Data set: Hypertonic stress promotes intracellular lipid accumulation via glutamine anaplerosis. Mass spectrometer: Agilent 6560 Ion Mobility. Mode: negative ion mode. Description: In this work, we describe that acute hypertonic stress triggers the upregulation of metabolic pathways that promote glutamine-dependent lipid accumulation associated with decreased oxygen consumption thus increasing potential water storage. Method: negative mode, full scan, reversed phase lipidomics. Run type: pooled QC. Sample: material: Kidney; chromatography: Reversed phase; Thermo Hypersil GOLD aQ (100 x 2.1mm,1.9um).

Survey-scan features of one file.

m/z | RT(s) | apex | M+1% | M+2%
1503.159 | 855 | 8.2e3 | - | -
1630.234 | 856 | 2.4e4 | 98 | 55
1688.202 | 858 | 2.1e4 | 109 | 59
578.552 | 860 | 1.6e4 | 50 | -
1452.893 | 862 | 2.4e4 | 77 | 38
741.564 | 862 | 2.0e4 | - | -
1549.199 | 862 | 8.2e3 | - | -
1529.174 | 863 | 8.7e3 | - | -
1575.225 | 863 | 8.7e3 | - | -
851.601 | 863 | 8.1e3 | - | -
761.703 | 864 | 2.5e4 | 59 | -
839.622 | 864 | 9.3e3 | - | -
968.582 | 864 | 8.9e3 | - | -
848.591 | 864 | 7.8e3 | - | -
871.620 | 865 | 2.4e4 | 61 | -
838.568 | 865 | 1.4e4 | 55 | -
649.636 | 865 | 1.3e4 | - | -
747.688 | 865 | 1.0e4 | - | -
779.708 | 865 | 8.9e3 | - | -
848.774 | 865 | 7.9e3 | - | -
897.633 | 866 | 1.8e4 | 58 | -
923.648 | 866 | 1.7e4 | 59 | -
1672.241 | 866 | 1.4e4 | 103 | 58
493.499 | 866 | 8.9e3 | - | -
1669.279 | 866 | 8.3e3 | 89 | -
1601.240 | 866 | 8.2e3 | - | -
1584.187 | 867 | 1.3e4 | 99 | -
622.581 | 867 | 1.1e4 | - | -
719.659 | 867 | 1.1e4 | 56 | -
775.584 | 867 | 1.1e4 | - | -
1656.249 | 867 | 8.5e3 | 116 | -
449.017 | 867 | 8.5e3 | - | -
726.626 | 870 | 8.9e3 | - | -
755.045 | 870 | 8.5e3 | - | -
864.577 | 871 | 9.6e3 | - | -
469.020 | 871 | 8.7e3 | - | -
661.647 | 872 | 1.3e4 | - | -
695.036 | 872 | 9.4e3 | - | -
1247.309 | 873 | 1.8e4 | - | -
325.004 | 873 | 9.1e3 | - | -
409.011 | 873 | 8.1e3 | - | -
877.616 | 874 | 1.5e4 | 53 | -
223.027 | 874 | 1.1e4 | - | -
872.648 | 874 | 1.0e4 | - | -
732.695 | 874 | 1.0e4 | - | -
385.012 | 874 | 8.5e3 | - | -
419.015 | 874 | 8.2e3 | - | -
285.000 | 874 | 8.1e3 | - | -
335.008 | 874 | 7.7e3 | - | -
705.663 | 874 | 7.7e3 | - | -
565.521 | 875 | 1.0e4 | - | -
731.043 | 875 | 9.4e3 | - | -
431.007 | 875 | 9.1e3 | - | -
497.019 | 875 | 9.0e3 | - | -
585.029 | 875 | 8.5e3 | - | -
491.017 | 875 | 8.2e3 | - | -
321.007 | 875 | 8.0e3 | - | -
903.633 | 876 | 1.8e4 | 60 | -
820.609 | 876 | 1.5e4 | 57 | -
1474.150 | 876 | 1.1e4 | 93 | -
1526.182 | 876 | 1.0e4 | 86 | -
286.999 | 876 | 9.8e3 | - | -
297.000 | 876 | 9.5e3 | - | -
317.003 | 876 | 8.9e3 | - | -
425.012 | 876 | 8.3e3 | - | -
1458.126 | 877 | 2.3e4 | 102 | -
1544.186 | 877 | 1.4e4 | - | -
331.001 | 877 | 1.1e4 | - | -
565.555 | 877 | 1.0e4 | - | -
415.014 | 877 | 1.0e4 | - | -
639.035 | 877 | 9.1e3 | - | -
649.645 | 877 | 8.7e3 | - | -
241.009 | 877 | 8.4e3 | - | -
1569.198 | 878 | 1.1e4 | - | -
551.535 | 878 | 9.5e3 | - | -
691.038 | 878 | 9.1e3 | - | -
757.046 | 878 | 9.1e3 | - | -
1500.166 | 878 | 8.8e3 | 87 | -
649.035 | 878 | 8.3e3 | - | -
1484.141 | 879 | 1.9e4 | 92 | -
821.753 | 879 | 1.5e4 | 52 | -
775.723 | 879 | 1.2e4 | - | -
467.023 | 879 | 8.9e3 | - | -
891.787 | 879 | 7.8e3 | - | -
692.662 | 880 | 1.5e4 | - | -
1135.719 | 880 | 1.4e4 | - | -
1492.924 | 880 | 1.3e4 | 97 | -
579.536 | 880 | 8.2e3 | - | -
1460.138 | 881 | 1.8e4 | 78 | -
507.514 | 881 | 1.2e4 | - | -
1510.154 | 881 | 1.2e4 | 108 | -
806.738 | 881 | 9.9e3 | - | -
705.667 | 881 | 9.5e3 | - | -
773.737 | 881 | 8.5e3 | - | -
1570.199 | 881 | 8.3e3 | - | -
592.570 | 882 | 2.4e4 | 55 | -
1486.154 | 882 | 2.2e4 | 88 | 70
1534.896 | 882 | 1.7e4 | 80 | -
644.599 | 882 | 1.0e4 | - | -
707.593 | 882 | 9.3e3 | - | -
618.583 | 883 | 1.4e4 | - | -
681.582 | 883 | 1.0e4 | - | -
1519.159 | 883 | 1.0e4 | - | -
507.479 | 883 | 9.4e3 | - | -
1016.725 | 884 | 1.8e4 | 66 | -
1512.168 | 884 | 1.3e4 | 82 | -
369.004 | 884 | 1.0e4 | - | -
1136.723 | 884 | 1.0e4 | - | -
695.039 | 884 | 9.1e3 | - | -
1545.188 | 884 | 8.9e3 | - | -
155.071 | 884 | 8.5e3 | - | -
721.670 | 885 | 2.2e4 | 50 | -
673.650 | 885 | 1.7e4 | 55 | -
1462.153 | 885 | 1.5e4 | 83 | -
990.709 | 886 | 2.0e4 | 56 | -
919.628 | 887 | 1.7e4 | 62 | -
1161.735 | 887 | 1.1e4 | - | -
893.784 | 887 | 8.7e3 | - | -
875.684 | 888 | 1.7e4 | - | -
397.012 | 888 | 1.1e4 | - | -
649.035 | 888 | 1.0e4 | - | -
242.989 | 888 | 1.0e4 | - | -
369.009 | 888 | 9.7e3 | - | -
457.015 | 888 | 9.5e3 | - | -
850.606 | 889 | 1.1e4 | - | -
945.646 | 889 | 9.8e3 | - | -
292.999 | 889 | 8.9e3 | - | -
829.053 | 889 | 8.8e3 | - | -
819.052 | 890 | 1.0e4 | - | -
453.015 | 890 | 1.0e4 | - | -
473.016 | 890 | 9.5e3 | - | -
507.025 | 890 | 8.9e3 | - | -
829.764 | 890 | 8.0e3 | - | -
313.007 | 891 | 1.1e4 | - | -
799.051 | 891 | 9.5e3 | - | -
910.649 | 892 | 2.4e4 | 88 | 42
317.003 | 892 | 1.2e4 | - | -
299.002 | 892 | 1.0e4 | - | -
361.009 | 892 | 1.0e4 | - | -
746.561 | 892 | 9.8e3 | - | -
337.008 | 892 | 9.5e3 | - | -
329.004 | 893 | 1.0e4 | - | -
759.045 | 893 | 9.9e3 | - | -
297.002 | 893 | 8.6e3 | - | -
943.061 | 893 | 7.8e3 | - | -
1207.805 | 894 | 1.2e4 | - | -
693.657 | 894 | 9.7e3 | - | -
869.055 | 894 | 8.8e3 | - | -
922.660 | 895 | 1.8e4 | 60 | -
285.001 | 895 | 9.5e3 | - | -
939.062 | 895 | 8.4e3 | - | -
989.065 | 895 | 8.3e3 | - | -
808.664 | 896 | 2.0e4 | 63 | -
640.589 | 896 | 1.3e4 | - | -
579.535 | 896 | 1.3e4 | - | -
905.815 | 896 | 1.2e4 | - | -
603.032 | 896 | 1.1e4 | - | -
820.748 | 896 | 1.1e4 | - | -
757.047 | 896 | 1.1e4 | - | -
783.048 | 896 | 1.0e4 | - | -
523.022 | 896 | 1.0e4 | - | -
821.052 | 896 | 1.0e4 | - | -
859.774 | 896 | 9.9e3 | - | -
963.853 | 896 | 9.6e3 | - | -
921.814 | 896 | 9.5e3 | - | -
865.781 | 896 | 9.0e3 | - | -
927.062 | 896 | 8.9e3 | - | -
951.061 | 896 | 8.4e3 | - | -
896.649 | 897 | 2.2e4 | 57 | 52
866.592 | 897 | 2.2e4 | 55 | -
807.743 | 897 | 1.6e4 | 63 | -
833.765 | 897 | 1.2e4 | - | -
633.035 | 897 | 1.2e4 | - | -
877.785 | 897 | 1.2e4 | - | -
439.014 | 897 | 1.1e4 | - | -
693.040 | 897 | 1.1e4 | - | -
919.822 | 897 | 1.1e4 | - | -
549.525 | 897 | 1.1e4 | - | -
276.997 | 897 | 1.1e4 | - | -
264.996 | 897 | 1.1e4 | - | -
861.055 | 897 | 1.0e4 | - | -
585.028 | 897 | 9.9e3 | - | -
427.015 | 897 | 9.9e3 | - | -
831.771 | 897 | 9.7e3 | - | -
883.057 | 897 | 9.7e3 | - | -
893.057 | 897 | 9.5e3 | - | -
867.057 | 897 | 9.2e3 | - | -
959.063 | 897 | 8.5e3 | - | -
949.063 | 897 | 8.1e3 | - | -
847.780 | 898 | 1.6e4 | 69 | -
759.723 | 898 | 1.1e4 | - | -
649.614 | 898 | 1.1e4 | - | -
667.038 | 898 | 1.1e4 | - | -
479.021 | 898 | 1.0e4 | - | -
845.769 | 898 | 1.0e4 | - | -
793.049 | 898 | 1.0e4 | - | -
353.008 | 898 | 1.0e4 | - | -
599.030 | 898 | 1.0e4 | - | -
343.005 | 898 | 9.9e3 | - | -
845.053 | 898 | 9.9e3 | - | -
